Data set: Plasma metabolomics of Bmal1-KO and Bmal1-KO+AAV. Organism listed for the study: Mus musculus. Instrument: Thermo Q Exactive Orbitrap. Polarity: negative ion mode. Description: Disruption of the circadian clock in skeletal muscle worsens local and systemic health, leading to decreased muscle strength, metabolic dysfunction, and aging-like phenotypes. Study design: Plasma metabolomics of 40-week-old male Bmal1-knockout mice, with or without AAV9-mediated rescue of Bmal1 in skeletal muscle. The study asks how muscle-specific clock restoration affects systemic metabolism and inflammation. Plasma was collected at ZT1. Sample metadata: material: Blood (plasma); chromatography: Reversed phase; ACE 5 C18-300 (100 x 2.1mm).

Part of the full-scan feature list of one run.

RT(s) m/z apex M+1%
666 84.081 1.2e5 -
666 276.145 1.0e5 8
666 551.255 1.4e5 33
666 314.183 1.1e5 17
667 224.129 1.0e5 18
667 255.121 2.3e5 12
667 185.118 1.5e5 -
668 193.050 2.6e5 14
668 297.046 1.6e5 24
668 163.040 1.4e5 11
669 301.120 1.4e5 -
670 556.324 2.4e5 30
670 285.207 2.4e5 18
670 412.140 1.8e5 20
670 207.102 1.4e5 11
670 251.126 2.1e5 15
670 203.129 2.1e5 12
671 245.118 1.1e5 15
671 269.140 1.1e5 18
672 533.311 4.9e5 33
672 239.165 1.6e5 13
673 257.175 2.5e5 17
674 321.147 1.7e5 17
675 262.144 2.0e5 21
675 359.189 7.5e5 23
675 403.046 1.3e5 21
675 238.108 2.2e5 13
676 173.118 3.8e5 -
676 241.144 1.3e5 14
676 233.121 1.2e5 13
677 215.165 3.7e5 12
677 226.144 3.7e5 13
679 393.228 2.1e5 24
679 407.279 2.9e5 26
679 453.285 2.2e5 25
680 247.058 5.4e5 12
680 264.048 1.3e5 11
680 190.051 1.2e5 15
680 272.169 1.0e5 26
680 307.129 2.1e5 16
680 269.045 1.6e5 17
680 181.087 1.3e5 12
681 342.137 3.2e5 18
681 180.079 1.8e5 -
681 401.254 1.2e5 23
682 239.059 6.2e5 -
682 248.960 2.7e5 -
682 240.059 1.1e5 -
683 288.145 3.0e5 14
683 214.072 1.9e5 11
684 270.171 4.8e5 15
684 253.105 1.2e5 12
684 211.134 1.4e5 14
685 169.087 1.4e5 11
685 243.102 2.4e5 16
685 316.947 1.5e5 9
685 199.134 1.3e5 13
686 301.120 1.1e5 19
687 253.144 1.7e5 15
687 129.976 1.1e5 -
687 165.092 4.1e5 11
688 227.129 1.5e5 14
689 294.132 1.6e5 18
689 288.145 2.1e5 15
689 214.072 2.1e5 11
689 171.066 1.5e5 8
689 255.160 1.2e5 19
690 255.121 3.8e5 13
691 251.092 1.0e5 15
692 451.270 2.6e5 27
692 256.939 3.6e5 9
692 144.961 2.1e5 6
692 192.945 1.8e5 9
693 250.144 7.3e5 16
693 580.324 1.6e5 32
693 830.591 1.1e5 50
694 146.938 1.0e5 -
695 245.118 2.5e5 14
695 376.137 1.6e5 -
695 285.207 1.4e5 22
695 468.086 1.4e5 29
695 400.098 6.2e5 17
695 349.101 2.7e5 15
695 233.154 1.3e5 -
695 378.104 1.0e5 -
695 394.081 3.3e5 21
695 360.112 1.1e5 -
696 619.223 2.7e5 -
696 98.995 1.5e5 -
696 264.570 3.7e5 -
696 348.085 1.7e5 -
696 324.078 1.6e5 -
696 315.180 1.4e5 -
696 92.006 1.5e5 -
696 567.210 4.7e5 -
696 221.082 2.6e5 -
696 832.331 2.2e5 -
696 190.274 1.7e5 -
696 146.061 1.5e5 -
697 118.066 2.7e5 -
697 302.097 1.8e5 -
697 189.827 1.7e5 -
697 263.675 1.7e5 -
697 877.360 6.9e5 45
697 193.058 3.3e5 -
697 142.066 7.4e5 9
697 300.101 4.1e5 -
697 310.130 1.4e5 -
698 606.221 1.9e5 -
698 571.274 1.8e5 -
698 101.024 1.7e5 -
698 90.027 1.7e5 -
698 538.241 1.4e5 -
698 339.110 1.3e5 -
698 955.383 1.3e5 -
698 916.371 3.0e5 62
698 130.066 1.5e5 -
698 322.081 7.5e5 -
698 186.055 5.5e5 -
698 361.092 2.6e5 -
698 100.003 1.1e5 -
698 211.134 2.3e5 -
699 372.126 3.1e5 -
699 447.133 1.8e5 -
699 360.111 1.0e5 -
699 250.144 2.2e5 -
699 147.030 1.0e5 -
700 213.150 1.6e5 16
700 468.086 1.1e5 26
700 439.110 1.7e5 30
700 376.137 1.6e5 20
700 387.286 1.5e5 24
701 265.141 1.9e5 16
702 113.989 1.1e5 -
702 249.113 1.9e5 17
703 228.160 1.2e5 14
703 183.102 1.2e5 -
703 221.118 5.3e5 14
703 289.105 2.8e5 18
703 357.093 1.1e5 20
705 179.071 6.8e5 8
705 247.058 2.1e5 12
706 201.149 8.7e5 13
706 269.138 1.3e5 14
706 180.973 3.2e5 -
706 185.118 1.4e5 13
707 158.978 3.8e5 -
708 604.324 1.5e5 31
708 242.943 1.3e5 6
709 251.092 6.0e5 16
709 207.102 4.6e5 13
709 180.103 1.2e5 11
709 628.325 1.0e5 36
709 255.160 1.9e5 14
709 229.180 1.4e5 16
709 319.116 1.1e5 17
710 251.128 2.0e5 -
710 516.272 1.3e5 29
711 309.170 3.0e5 16
711 298.184 2.3e5 -
711 253.144 4.6e5 17
711 540.272 1.8e5 31
711 323.014 1.3e5 -
711 187.040 5.2e5 12
711 272.017 1.9e5 12
711 397.068 1.4e5 23
711 255.027 5.4e5 12
711 580.325 1.2e5 35
712 223.134 1.4e5 15
714 240.160 2.3e5 16
714 628.325 4.5e5 36
716 233.027 2.6e5 11
717 241.144 1.1e5 16
717 252.160 5.7e5 14
717 215.165 1.1e5 14
717 193.087 3.2e5 12
718 311.186 2.2e5 18
719 253.144 3.4e5 16
719 376.225 1.9e5 21
719 187.134 3.2e5 11
721 487.342 1.4e5 33
721 311.222 3.0e5 20
723 249.076 2.2e5 15
725 239.165 1.9e5 14
725 305.081 1.2e5 22
726 165.092 1.0e5 11
727 411.322 2.5e5 28
727 401.293 1.2e5 25
729 265.144 2.1e5 14
729 333.132 1.1e5 18
730 279.157 1.9e5 17
731 201.149 3.0e5 12
732 255.160 1.1e5 16
732 378.239 2.2e5 23
732 243.196 1.1e5 16
732 281.137 2.5e5 12
733 251.128 1.8e5 15
736 199.134 1.4e5 16
737 361.163 3.0e5 19
737 177.092 2.1e5 10
